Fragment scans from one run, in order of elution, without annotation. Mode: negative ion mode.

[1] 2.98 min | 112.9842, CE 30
68.9943 100
112.9842 5

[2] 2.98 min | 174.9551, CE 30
146.9600 100
130.8739 17
118.9649 12
174.9549 8
154.9917 4
147.9636 2

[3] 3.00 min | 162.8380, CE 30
162.8380 100
118.9913 6
142.9913 1
65.0131 1
85.0281 1

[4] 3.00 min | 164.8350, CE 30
164.8351 100
147.0439 2
157.8614 1
66.0083 1
72.0073 1
136.9305 1

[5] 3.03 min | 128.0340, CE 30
128.0341 100
82.0283 3
85.0281 1
84.0443 1

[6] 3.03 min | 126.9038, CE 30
126.9037 100
82.0283 1

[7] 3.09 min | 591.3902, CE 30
113.0230 100
149.0597 40
85.0282 35
75.0073 29
415.3573 21
99.0075 19
175.0235 17
117.0180 17
59.0125 14
400.3346 11
71.0124 10
87.0074 10
591.3885 9
129.0181 9
95.0125 8
103.0025 8
89.0230 4
157.0125 4

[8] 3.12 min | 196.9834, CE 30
196.9835 100
130.9913 33
61.9870 4
103.9751 4
112.9842 3
126.9036 3
141.9114 3
153.8988 3
162.8380 2
68.9942 1
103.9186 1
131.9945 1
123.9012 1
152.9040 1
160.8410 1

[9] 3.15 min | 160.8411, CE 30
160.8410 100
160.8685 1

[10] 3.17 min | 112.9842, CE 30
68.9943 100
112.9843 5

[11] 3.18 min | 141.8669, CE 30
141.8671 100
114.0084 16
115.0285 15
98.0238 6
78.9986 6
121.0552 6
81.0311 5
65.0131 5
92.9944 5

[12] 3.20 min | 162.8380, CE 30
162.8380 100
118.9913 7
65.0131 1
142.9911 1

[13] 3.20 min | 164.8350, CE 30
164.8350 100
149.0083 4
147.0441 2
157.8618 2
66.0082 1
136.9308 1
72.0078 1
125.8718 1
121.0283 1

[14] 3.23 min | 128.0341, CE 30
128.0341 100
82.0284 3
84.0441 1
85.0279 1

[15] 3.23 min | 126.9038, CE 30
126.9037 100
82.0283 1

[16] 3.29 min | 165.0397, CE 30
149.0084 100
165.0398 47
150.0081 10
157.8622 7
147.0439 5
93.0000 4
66.0082 4
136.9311 4
91.0206 3
125.8720 3
72.0077 3
121.0280 2
74.9890 2

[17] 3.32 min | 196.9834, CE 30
196.9834 100
130.9913 36
162.8378 3
153.8988 3
126.9039 2
61.9869 2
112.9845 2
103.9752 2
152.8930 2
141.9113 2
152.9039 1
160.8408 1
103.9188 1
131.9946 1
176.9960 1

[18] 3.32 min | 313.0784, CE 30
91.0206 100
92.9997 9
292.9838 6
74.9892 3
297.0479 2
244.9839 2

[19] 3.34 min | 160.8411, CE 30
160.8410 100
160.8690 1

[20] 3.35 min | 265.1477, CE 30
265.1477 100
96.9586 29
112.9842 18
237.8948 16
126.9037 12
244.9838 7
68.9943 6
216.9894 5
220.8131 5
152.8932 4
152.9039 3
128.8997 2
106.1277 2
149.0003 2

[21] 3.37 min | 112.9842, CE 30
68.9943 100
112.9843 5

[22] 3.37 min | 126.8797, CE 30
126.9038 100
126.8799 14
125.8718 1

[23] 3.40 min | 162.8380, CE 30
162.8380 100
118.9912 3

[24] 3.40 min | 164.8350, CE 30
164.8350 100
149.0084 16
157.8620 1
136.9312 1
147.0441 1

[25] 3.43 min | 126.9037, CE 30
126.9037 100
126.8799 13
125.8720 1

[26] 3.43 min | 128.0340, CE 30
128.0340 100
82.0284 2
84.0440 1
85.0279 1

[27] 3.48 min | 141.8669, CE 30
141.8670 100
115.0288 15
114.0086 11
92.9943 10
78.9988 7
89.0129 4
65.0131 3
63.9993 3

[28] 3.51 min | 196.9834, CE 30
196.9835 100
130.9913 34
162.8379 9
61.9869 4
160.8406 3
141.9114 3
103.9751 3
153.8987 3
126.9038 3
112.9839 2
152.8936 2
152.9038 1
103.9191 1
131.9949 1
68.9943 1

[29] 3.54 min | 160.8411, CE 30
160.8411 100
160.8686 1

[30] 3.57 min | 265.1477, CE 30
265.1477 100
96.9586 27
237.8941 23
112.9842 18
126.9035 13
244.9832 10
68.9942 7
216.9886 6
194.9874 4
220.8135 4
245.0053 3
152.8931 3
92.1290 2

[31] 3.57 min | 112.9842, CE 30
68.9943 100
112.9842 5

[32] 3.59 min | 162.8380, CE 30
162.8380 100
118.9913 7
142.9916 1
92.9940 1
65.0131 1

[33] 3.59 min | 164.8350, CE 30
164.8351 100
149.0085 4
147.0440 2
157.8617 1
66.0085 1
136.9313 1
125.8721 1
121.0282 1
118.9912 1

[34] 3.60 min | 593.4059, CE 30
428.6661 100
416.1533 92
185.8706 85
497.2461 81
375.9756 74
112.9834 72
274.7562 70
99.0630 66
54.9601 59

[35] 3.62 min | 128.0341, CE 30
128.0340 100
82.0283 3
85.0280 1
84.0441 1
68.9943 1

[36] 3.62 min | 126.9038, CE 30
126.9037 100
82.0287 1

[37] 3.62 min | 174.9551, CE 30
146.9601 100
130.8738 18
118.9649 11
174.9548 9
154.9909 8
65.9969 3
131.9299 2

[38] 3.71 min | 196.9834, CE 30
196.9835 100
130.9913 37
162.8382 6
103.9751 3
61.9869 3
112.9842 3
160.8415 2
126.9036 2
153.8990 2
141.9115 2
131.9948 1
68.9942 1
152.9041 1

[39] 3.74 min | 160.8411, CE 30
160.8410 100
160.8131 1
160.8684 1

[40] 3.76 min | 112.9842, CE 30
68.9943 100
112.9842 6

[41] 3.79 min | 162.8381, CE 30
162.8380 100
118.9912 9
142.9915 1
65.0130 1
92.9943 1

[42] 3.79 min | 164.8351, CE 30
164.8350 100
149.0082 2
157.8621 1
147.0442 1
136.9315 1
66.0083 1
121.0283 1
65.0128 1
152.1867 1

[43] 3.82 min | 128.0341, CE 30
128.0340 100
82.0283 4
85.0280 1
84.0441 1

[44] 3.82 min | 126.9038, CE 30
126.9037 100
126.8798 9
125.8983 1
125.8718 1

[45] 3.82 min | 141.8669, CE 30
141.8670 100
115.0288 32
114.0085 22
98.0234 13
65.0131 12
92.9941 11
89.0126 10
78.9990 7
73.9433 7

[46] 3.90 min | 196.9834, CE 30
196.9834 100
130.9913 35
103.9752 5
162.8376 4
126.9039 3
112.9842 3
61.9869 3
141.9114 2
153.8989 2
160.8410 1
131.9950 1

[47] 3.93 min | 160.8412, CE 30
160.8410 100
57.9742 1

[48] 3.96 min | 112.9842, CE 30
68.9943 100
112.9842 5

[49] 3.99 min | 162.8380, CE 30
162.8380 100
118.9912 8
142.9915 1
65.0130 1
92.9944 1

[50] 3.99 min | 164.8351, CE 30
164.8350 100
147.0443 2
157.8620 1
66.0084 1
149.0083 1
136.9309 1
72.0076 1
125.8721 1
144.9891 1
124.1630 1

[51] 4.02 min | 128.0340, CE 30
128.0340 100
82.0283 2
85.0281 1
84.0438 1

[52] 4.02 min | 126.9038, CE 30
126.9037 100
82.0282 1

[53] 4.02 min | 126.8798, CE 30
126.9037 100
126.8799 9
125.8721 1

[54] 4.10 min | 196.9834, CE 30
196.9834 100
130.9913 33
103.9751 6
61.9869 4
112.9844 3
162.8375 3
126.9040 2
141.9113 2
153.8986 2
160.8409 2
68.9942 1
103.9188 1
131.9949 1

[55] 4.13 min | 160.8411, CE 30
160.8410 100
160.8684 1
159.8682 1

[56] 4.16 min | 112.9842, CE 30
68.9943 100
112.9842 5

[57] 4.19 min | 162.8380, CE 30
162.8380 100
118.9912 8
142.9913 1
65.0130 1
92.9944 1
85.0280 1

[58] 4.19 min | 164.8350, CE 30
164.8350 100
157.8620 2
147.0442 2
121.0278 1
136.9308 1
66.0083 1
125.8714 1
57.9742 1
96.9687 1

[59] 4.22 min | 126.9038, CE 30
126.9037 100
82.0283 1

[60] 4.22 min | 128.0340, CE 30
128.0340 100
82.0283 3
85.0280 1
84.0442 1

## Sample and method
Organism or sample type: Homo sapiens
MS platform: Thermo LTQ XL
Preparation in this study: Tissue homogenized in 80% methanol, then dichloromethane/methanol (3:1) for lipids; dried extract. UPLC on C18 (50 x 2.1 mm, 1.7 um) with HRMS on Thermo LTQ XL, positive and negative modes.
Run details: material: lung tissue; method: reversed phase C18 UPLC, LTQ XL; chromatography: Reversed phase; ACQUITY UPLC BEH C18 (50 x 2.1mm,1.7um)
Title: Tissue Lipidomic Profiling for Detection of Non-Small Cell Lung Cancer
